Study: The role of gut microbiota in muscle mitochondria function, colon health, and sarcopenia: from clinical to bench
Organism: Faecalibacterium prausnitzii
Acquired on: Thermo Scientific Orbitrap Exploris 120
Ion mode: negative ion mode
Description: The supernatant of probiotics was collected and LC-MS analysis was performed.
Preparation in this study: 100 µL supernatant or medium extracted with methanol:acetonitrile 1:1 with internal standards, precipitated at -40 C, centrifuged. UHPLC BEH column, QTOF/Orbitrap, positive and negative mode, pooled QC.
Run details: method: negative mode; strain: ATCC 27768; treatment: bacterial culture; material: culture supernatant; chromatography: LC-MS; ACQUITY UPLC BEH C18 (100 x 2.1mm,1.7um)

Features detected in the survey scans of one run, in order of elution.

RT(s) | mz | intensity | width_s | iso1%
51 | 534.2 | 1.4e6 | 4 | 38
51 | 257.1 | 8.8e5 | 8 | -
51 | 362.1 | 8.2e5 | 5 | -
51 | 497.2 | 3.7e5 | 3 | -
51 | 562.2 | 3.7e5 | 5 | 38
51 | 387.1 | 3.0e5 | 3 | -
51 | 491.2 | 2.2e5 | 3 | -
51 | 515.2 | 1.9e5 | 5 | -
51 | 501.2 | 1.4e5 | 8 | -
52 | 395.1 | 3.3e5 | 4 | -
52 | 293.1 | 2.5e5 | 13 | -
53 | 356.1 | 1.9e6 | 4 | 17
53 | 91.1 | 1.2e6 | 5 | -
53 | 406.2 | 1.1e6 | 5 | 32
53 | 203.1 | 7.2e5 | 5 | -
53 | 509.2 | 6.5e5 | 4 | -
53 | 73.0 | 5.4e5 | 26 | -
53 | 410.2 | 4.9e5 | 3 | -
53 | 475.3 | 4.8e5 | 3 | -
53 | 302.1 | 4.7e5 | 3 | -
53 | 296.1 | 3.8e5 | 17 | -
53 | 369.2 | 2.2e5 | 16 | -
54 | 242.2 | 2.6e6 | 3 | -
54 | 243.1 | 1.8e6 | 6 | -
54 | 329.2 | 1.1e6 | 3 | -
54 | 384.2 | 6.5e5 | 3 | -
54 | 310.1 | 4.1e5 | 6 | -
54 | 375.2 | 1.7e5 | 3 | -
54 | 396.2 | 1.4e5 | 3 | -
55 | 192.0 | 2.1e6 | 15 | -
55 | 221.1 | 1.7e6 | 5 | -
55 | 231.0 | 8.5e5 | 11 | -
55 | 524.2 | 6.1e5 | 3 | -
55 | 327.2 | 5.9e5 | 3 | -
55 | 385.1 | 3.8e5 | 3 | -
55 | 137.0 | 3.2e5 | 4 | -
55 | 381.2 | 1.4e6 | 3 | -
55 | 281.1 | 5.4e5 | 5 | -
55 | 331.1 | 4.1e5 | 3 | -
55 | 213.1 | 4.0e5 | 3 | -
55 | 110.0 | 1.4e5 | 8 | -
56 | 213.0 | 1.7e6 | 5 | -
56 | 499.2 | 1.7e6 | 5 | 27
56 | 193.0 | 1.5e6 | 15 | -
56 | 269.1 | 1.3e6 | 6 | -
56 | 337.1 | 1.3e6 | 4 | -
56 | 484.2 | 7.2e5 | 7 | -
56 | 104.0 | 5.2e5 | 3 | -
56 | 180.0 | 5.2e5 | 9 | -
56 | 358.1 | 3.2e5 | 4 | -
56 | 352.1 | 2.7e5 | 12 | -
56 | 119.0 | 2.0e5 | 6 | -
57 | 97.0 | 2.7e6 | 6 | -
57 | 80.0 | 1.4e6 | 7 | -
57 | 129.1 | 9.7e5 | 14 | -
57 | 309.1 | 6.5e5 | 6 | -
57 | 209.1 | 5.0e5 | 5 | -
57 | 319.2 | 2.9e5 | 9 | -
57 | 144.0 | 2.5e5 | 15 | -
57 | 278.1 | 5.3e5 | 17 | -
57 | 380.0 | 3.3e5 | 3 | -
58 | 361.0 | 1.7e6 | 5 | -
58 | 483.2 | 1.5e6 | 4 | -
59 | 173.1 | 1.7e6 | 7 | -
59 | 103.0 | 1.5e6 | 7 | -
59 | 175.1 | 1.2e6 | 15 | -
59 | 365.2 | 7.7e5 | 7 | -
59 | 431.2 | 4.2e5 | 5 | -
59 | 224.9 | 3.4e5 | 16 | -
59 | 208.1 | 3.0e5 | 5 | -
59 | 195.1 | 1.9e6 | 5 | -
59 | 223.1 | 1.7e6 | 6 | -
59 | 345.1 | 1.4e6 | 7 | -
59 | 300.0 | 7.5e5 | 5 | -
59 | 405.2 | 5.6e5 | 10 | -
59 | 447.2 | 3.8e5 | 11 | -
60 | 156.0 | 2.2e6 | 4 | -
60 | 114.0 | 1.8e6 | 13 | -
60 | 84.0 | 1.2e6 | 8 | -
60 | 177.0 | 8.2e5 | 5 | -
60 | 96.0 | 6.7e5 | 9 | -
60 | 323.1 | 4.8e5 | 4 | -
60 | 512.2 | 3.9e5 | 7 | -
60 | 395.1 | 2.7e5 | 4 | -
61 | 434.2 | 1.8e6 | 6 | 28
61 | 224.1 | 1.7e6 | 5 | -
61 | 256.1 | 1.3e6 | 15 | -
61 | 265.1 | 1.3e6 | 3 | -
61 | 112.1 | 1.3e6 | 15 | -
61 | 359.2 | 8.6e5 | 11 | -
61 | 335.2 | 7.3e5 | 23 | -
61 | 331.1 | 7.3e5 | 7 | -
61 | 351.2 | 7.2e5 | 4 | -
61 | 150.1 | 4.3e5 | 13 | -
61 | 140.0 | 4.0e5 | 3 | -
61 | 489.3 | 3.4e5 | 5 | -
61 | 424.2 | 3.3e5 | 4 | -
61 | 467.2 | 3.2e5 | 6 | -
61 | 344.1 | 3.0e5 | 6 | -
61 | 334.1 | 2.4e5 | 5 | -
